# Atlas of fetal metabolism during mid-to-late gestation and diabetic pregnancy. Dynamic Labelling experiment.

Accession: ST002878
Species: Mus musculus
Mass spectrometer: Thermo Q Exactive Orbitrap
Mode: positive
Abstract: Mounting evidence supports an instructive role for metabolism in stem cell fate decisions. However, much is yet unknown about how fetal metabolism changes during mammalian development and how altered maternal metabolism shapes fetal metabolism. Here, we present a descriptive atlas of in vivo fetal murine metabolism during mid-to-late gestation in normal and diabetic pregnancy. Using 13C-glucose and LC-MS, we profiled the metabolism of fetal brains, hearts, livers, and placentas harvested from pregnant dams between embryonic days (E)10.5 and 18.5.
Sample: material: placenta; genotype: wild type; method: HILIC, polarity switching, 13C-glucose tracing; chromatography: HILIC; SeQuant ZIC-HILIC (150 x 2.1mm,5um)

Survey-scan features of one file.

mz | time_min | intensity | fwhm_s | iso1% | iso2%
161.0498 | 18.61 | 4.2e3 | 332 | - | -
88.0219 | 18.61 | 2.9e3 | 125 | - | -
130.0320 | 18.61 | 2.8e3 | 59 | - | -
139.0863 | 18.61 | 2.7e3 | 46 | - | -
556.8519 | 18.67 | 2.4e3 | 26 | - | -
171.1011 | 18.72 | 4.3e3 | 85 | - | -
212.0713 | 18.72 | 4.3e3 | 72 | - | -
162.0546 | 18.72 | 3.3e3 | 36 | - | -
370.1847 | 18.72 | 2.7e3 | 75 | - | -
238.9342 | 18.72 | 2.7e3 | 29 | - | -
136.0213 | 18.78 | 4.2e4 | 20 | - | -
356.8906 | 18.78 | 4.3e3 | 151 | - | -
140.1067 | 18.78 | 3.3e3 | 33 | - | -
199.1324 | 18.78 | 3.0e3 | 26 | - | -
201.1118 | 18.78 | 2.8e3 | 29 | - | -
291.1694 | 18.78 | 2.6e3 | 36 | - | -
95.0607 | 18.83 | 5.7e4 | 36 | - | -
145.0185 | 18.83 | 4.0e4 | 20 | - | -
169.0968 | 18.83 | 2.8e3 | 52 | - | -
102.1280 | 18.83 | 2.5e3 | 26 | - | -
231.1335 | 18.89 | 3.4e3 | 39 | - | -
209.1537 | 18.89 | 2.7e3 | 29 | - | -
188.1281 | 18.94 | 3.5e3 | 161 | - | -
280.0957 | 18.94 | 3.3e3 | 33 | - | -
240.1221 | 18.94 | 2.7e3 | 43 | - | -
178.9858 | 18.99 | 4.1e3 | 252 | - | -
199.0959 | 18.99 | 4.0e3 | 287 | - | -
213.1839 | 18.99 | 3.9e3 | 85 | - | -
594.8056 | 18.99 | 3.3e3 | 33 | - | -
160.9666 | 18.99 | 3.0e3 | 23 | - | -
378.8860 | 18.99 | 2.5e3 | 69 | - | -
398.8731 | 19.05 | 3.2e3 | 88 | - | -
175.0002 | 19.05 | 3.0e3 | 49 | - | -
204.1224 | 19.05 | 2.7e3 | 29 | - | -
198.9999 | 19.10 | 3.9e3 | 196 | - | -
213.1109 | 19.10 | 3.5e3 | 16 | - | -
124.0504 | 19.10 | 3.2e3 | 26 | - | -
210.1127 | 19.10 | 2.8e3 | 49 | - | -
810.7374 | 19.16 | 3.2e3 | 75 | - | -
184.0727 | 19.16 | 2.7e3 | 26 | - | -
81.0451 | 19.16 | 2.5e3 | 33 | - | -
406.2209 | 19.21 | 2.6e3 | 33 | - | -
96.0447 | 19.27 | 3.3e3 | 75 | - | -
322.9040 | 19.27 | 3.1e3 | 33 | - | -
137.0595 | 19.27 | 2.8e3 | 26 | - | -
95.0607 | 19.32 | 5.5e4 | 26 | - | -
115.0503 | 19.32 | 4.4e3 | 165 | - | -
571.9497 | 19.32 | 3.8e3 | 52 | - | -
174.0132 | 19.32 | 3.4e3 | 23 | - | -
182.1173 | 19.32 | 3.3e3 | 33 | - | -
116.9620 | 19.32 | 3.2e3 | 29 | - | -
393.9050 | 19.32 | 3.1e3 | 20 | - | -
171.1201 | 19.32 | 2.8e3 | 59 | - | -
240.1703 | 19.32 | 2.7e3 | 20 | - | -
291.1694 | 19.32 | 2.5e3 | 29 | - | -
212.1298 | 19.38 | 3.8e3 | 30 | - | -
93.0702 | 19.38 | 3.6e3 | 92 | - | -
151.0500 | 19.38 | 3.5e3 | 62 | - | -
85.0652 | 19.38 | 3.1e3 | 42 | - | -
388.2527 | 19.38 | 2.8e3 | 16 | - | -
690.7933 | 19.43 | 5.8e3 | 359 | - | -
496.8685 | 19.43 | 3.5e3 | 111 | - | -
298.9140 | 19.43 | 3.3e3 | 95 | - | -
153.0656 | 19.43 | 3.1e3 | 82 | - | -
229.1430 | 19.43 | 2.7e3 | 52 | - | -
182.0843 | 19.43 | 2.7e3 | 26 | - | -
227.1387 | 19.43 | 2.3e3 | 16 | - | -
209.0683 | 19.49 | 1.7e4 | 341 | - | -
476.8361 | 19.49 | 3.9e3 | 288 | - | -
232.1173 | 19.49 | 3.1e3 | 26 | - | -
255.2308 | 19.49 | 3.0e3 | 128 | - | -
810.7385 | 19.54 | 4.2e3 | 186 | - | -
209.0595 | 19.54 | 4.2e3 | 128 | - | -
262.1428 | 19.54 | 3.9e3 | 237 | - | -
223.9797 | 19.60 | 5.5e3 | 358 | - | -
313.9326 | 19.60 | 3.8e3 | 95 | - | -
170.0809 | 19.60 | 3.2e3 | 52 | - | -
354.9087 | 19.60 | 3.1e3 | 98 | - | -
166.0859 | 19.60 | 3.0e3 | 20 | - | -
313.9410 | 19.60 | 2.6e3 | 52 | - | -
105.0700 | 19.60 | 2.5e3 | 16 | - | -
221.0166 | 19.65 | 9.7e3 | 467 | - | -
280.9826 | 19.65 | 7.0e3 | 411 | - | -
394.8889 | 19.65 | 5.8e3 | 314 | - | -
132.1017 | 19.65 | 4.1e3 | 533 | - | -
195.1378 | 19.65 | 3.6e3 | 82 | - | -
209.1538 | 19.65 | 3.6e3 | 26 | - | -
418.8915 | 19.65 | 3.5e3 | 75 | - | -
222.9454 | 19.65 | 3.1e3 | 26 | - | -
304.8985 | 19.65 | 3.0e3 | 85 | - | -
594.8056 | 19.65 | 2.6e3 | 23 | - | -
95.0607 | 19.70 | 5.3e4 | 23 | - | -
297.9593 | 19.70 | 2.3e4 | 490 | - | -
453.8709 | 19.70 | 7.2e3 | 298 | - | -
312.9435 | 19.70 | 4.3e3 | 199 | - | -
663.9654 | 19.70 | 3.8e3 | 130 | - | -
279.1005 | 19.70 | 3.7e3 | 82 | - | -
154.1223 | 19.70 | 2.7e3 | 23 | - | -
179.9900 | 19.76 | 1.7e4 | 391 | - | -
378.8990 | 19.76 | 1.7e4 | 394 | - | -
274.9932 | 19.76 | 1.6e4 | 377 | - | -
293.9333 | 19.76 | 1.1e4 | 288 | - | -
80.0499 | 19.76 | 5.5e3 | 774 | - | -
316.9118 | 19.76 | 4.9e3 | 304 | - | -
199.9969 | 19.76 | 4.6e3 | 384 | - | -
454.8549 | 19.76 | 4.5e3 | 170 | - | -
126.0544 | 19.76 | 4.3e3 | 121 | - | -
445.1183 | 19.76 | 4.1e3 | 236 | - | -
392.2861 | 19.76 | 3.1e3 | 144 | - | -
139.0863 | 19.76 | 3.0e3 | 43 | - | -
262.1236 | 19.76 | 2.5e3 | 13 | - | -
274.9433 | 19.81 | 6.4e4 | 431 | - | -
193.0944 | 19.81 | 6.4e4 | 540 | 11 | -
198.0006 | 19.81 | 6.4e4 | 427 | - | -
145.0185 | 19.81 | 5.0e4 | 62 | - | -
351.9363 | 19.81 | 2.3e4 | 380 | 16 | -
375.9361 | 19.81 | 1.3e4 | 457 | - | -
585.9889 | 19.81 | 6.2e3 | 377 | - | -
572.8246 | 19.81 | 5.2e3 | 328 | - | -
335.9436 | 19.81 | 4.4e3 | 124 | - | -
253.1790 | 19.81 | 4.0e3 | 124 | - | -
259.9639 | 19.81 | 3.7e3 | 78 | - | -
168.1016 | 19.81 | 3.7e3 | 140 | - | -
277.0941 | 19.81 | 3.5e3 | 134 | - | -
534.8398 | 19.81 | 2.8e3 | 13 | - | -
352.9202 | 19.87 | 3.0e4 | 421 | 17 | 10
311.9440 | 19.87 | 2.6e4 | 344 | - | -
257.9670 | 19.87 | 2.4e4 | 401 | - | -
180.0024 | 19.87 | 1.5e4 | 317 | - | -
452.8791 | 19.87 | 1.3e4 | 464 | - | -
216.9530 | 19.87 | 7.6e3 | 238 | - | -
212.0704 | 19.87 | 6.0e3 | 59 | - | -
687.9235 | 19.87 | 5.3e3 | 255 | - | -
213.1229 | 19.87 | 4.9e3 | 176 | - | -
290.9171 | 19.87 | 4.2e3 | 88 | - | -
344.2268 | 19.87 | 3.3e3 | 16 | - | -
329.9543 | 19.87 | 3.2e3 | 29 | - | -
149.0958 | 19.87 | 3.0e3 | 23 | - | -
186.1851 | 19.87 | 2.8e3 | 20 | - | -
338.9064 | 19.92 | 8.3e3 | 251 | - | -
141.1271 | 19.92 | 3.8e3 | 124 | - | -
160.9666 | 19.98 | 4.0e3 | 78 | - | -
390.8759 | 20.03 | 7.4e3 | 417 | - | -
133.0857 | 20.03 | 3.3e3 | 124 | - | -
334.9596 | 20.03 | 2.7e3 | 23 | - | -
203.0523 | 20.03 | 2.7e3 | 104 | - | -
95.0607 | 20.08 | 5.4e4 | 29 | - | -
312.8989 | 20.08 | 6.7e3 | 407 | - | -
454.8688 | 20.08 | 5.6e3 | 359 | - | -
156.9900 | 20.08 | 3.4e3 | 108 | - | -
299.2572 | 20.08 | 2.9e3 | 101 | - | -
250.8913 | 20.08 | 2.7e3 | 45 | - | -
136.0213 | 20.14 | 4.5e4 | 127 | - | -
156.0765 | 20.14 | 1.2e4 | 196 | - | -
112.0758 | 20.14 | 7.6e3 | 55 | - | -
554.8135 | 20.14 | 7.2e3 | 180 | - | -
212.1299 | 20.14 | 4.8e3 | 55 | - | -
144.0364 | 20.14 | 3.9e3 | 39 | - | -
223.1684 | 20.14 | 3.7e3 | 85 | - | -
175.0002 | 20.14 | 3.6e3 | 49 | - | -
350.0505 | 20.14 | 3.2e3 | 55 | - | -
137.0595 | 20.14 | 3.1e3 | 36 | - | -
318.9377 | 20.19 | 5.9e3 | 376 | - | -
278.9403 | 20.19 | 5.2e3 | 271 | - | -
98.0967 | 20.19 | 3.1e3 | 75 | - | -
209.1539 | 20.19 | 2.8e3 | 20 | - | -
256.9830 | 20.25 | 1.6e4 | 371 | - | -
244.9447 | 20.25 | 4.3e3 | 216 | - | -
194.1366 | 20.25 | 3.4e3 | 147 | - | -
498.8454 | 20.25 | 3.3e3 | 39 | - | -
130.0320 | 20.25 | 3.2e3 | 29 | - | -
234.9225 | 20.25 | 2.5e3 | 19 | - | -
234.9510 | 20.30 | 6.1e3 | 361 | - | -
294.9302 | 20.30 | 6.0e3 | 265 | - | -
162.0758 | 20.30 | 3.7e3 | 101 | - | -
152.0703 | 20.30 | 3.5e3 | 141 | - | -
322.9043 | 20.30 | 3.5e3 | 26 | - | -
170.0809 | 20.30 | 3.3e3 | 39 | - | -
334.9095 | 20.35 | 7.4e3 | 331 | - | -
87.0444 | 20.35 | 3.6e3 | 173 | - | -
126.0661 | 20.35 | 3.1e3 | 20 | - | -
209.1283 | 20.35 | 3.0e3 | 36 | - | -
144.0427 | 20.41 | 1.5e4 | 414 | - | -
112.0757 | 20.41 | 8.3e3 | 19 | - | -
101.0712 | 20.41 | 5.2e3 | 281 | - | -
238.1790 | 20.41 | 3.5e3 | 42 | - | -
225.1841 | 20.41 | 3.2e3 | 72 | - | -
120.1019 | 20.46 | 2.2e4 | 59 | - | -
338.8939 | 20.46 | 1.2e4 | 317 | - | -
277.9567 | 20.46 | 7.3e3 | 261 | - | -
124.0968 | 20.46 | 5.3e3 | 437 | - | -
222.9951 | 20.46 | 4.8e3 | 101 | - | -
431.8896 | 20.46 | 3.9e3 | 85 | - | -
240.1222 | 20.46 | 3.7e3 | 78 | - | -
285.1799 | 20.46 | 3.3e3 | 19 | - | -
112.1162 | 20.46 | 3.0e3 | 16 | - | -
298.9221 | 20.52 | 5.0e3 | 424 | - | -
231.1335 | 20.52 | 4.3e3 | 209 | - | -
169.0969 | 20.52 | 3.7e3 | 45 | - | -
447.1589 | 20.52 | 3.5e3 | 78 | - | -
